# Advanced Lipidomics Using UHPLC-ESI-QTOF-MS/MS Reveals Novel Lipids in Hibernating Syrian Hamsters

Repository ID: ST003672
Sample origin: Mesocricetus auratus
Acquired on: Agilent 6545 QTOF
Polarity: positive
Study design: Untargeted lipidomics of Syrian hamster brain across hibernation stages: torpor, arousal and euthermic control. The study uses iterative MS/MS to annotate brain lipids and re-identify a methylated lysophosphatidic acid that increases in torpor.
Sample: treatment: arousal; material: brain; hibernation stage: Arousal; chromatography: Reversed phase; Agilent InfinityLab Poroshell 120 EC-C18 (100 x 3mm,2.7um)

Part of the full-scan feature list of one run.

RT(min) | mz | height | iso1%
0.69 | 349.062 | 6.4e3 | -
0.70 | 327.080 | 3.2e4 | 13
0.70 | 305.098 | 2.5e4 | 12
0.72 | 130.050 | 5.4e5 | 5
0.72 | 148.061 | 1.8e5 | 5
0.72 | 102.055 | 6.5e4 | 5
0.72 | 147.076 | 2.4e4 | -
0.72 | 274.092 | 2.1e4 | -
0.72 | 276.119 | 1.7e4 | -
0.72 | 129.066 | 1.7e4 | -
0.72 | 258.110 | 1.3e4 | -
0.72 | 113.000 | 9.2e3 | -
0.74 | 132.077 | 1.2e6 | 4
0.74 | 162.113 | 1.9e5 | 7
0.74 | 104.071 | 2.3e4 | -
0.74 | 696.437 | 1.2e4 | -
0.74 | 160.133 | 8.4e3 | -
0.74 | 740.463 | 7.7e3 | -
0.74 | 146.117 | 6.7e3 | -
0.75 | 134.118 | 7.4e4 | 7
0.75 | 243.183 | 5.8e4 | -
0.75 | 126.022 | 5.2e4 | -
0.75 | 170.033 | 3.2e4 | -
0.75 | 520.333 | 3.0e4 | 23
0.75 | 476.307 | 3.0e4 | 24
0.75 | 432.280 | 2.7e4 | 18
0.75 | 564.359 | 2.5e4 | 27
0.75 | 136.048 | 2.2e4 | -
0.75 | 154.059 | 1.8e4 | -
0.75 | 608.385 | 1.8e4 | -
0.75 | 629.315 | 1.6e4 | -
0.75 | 114.066 | 1.5e4 | 5
0.75 | 652.411 | 1.3e4 | -
0.75 | 307.044 | 1.3e4 | 13
0.75 | 102.092 | 1.1e4 | 8
0.75 | 673.341 | 1.1e4 | -
0.75 | 169.986 | 1.1e4 | -
0.75 | 185.960 | 8.7e3 | -
0.75 | 717.367 | 6.7e3 | -
0.75 | 176.041 | 6.6e3 | -
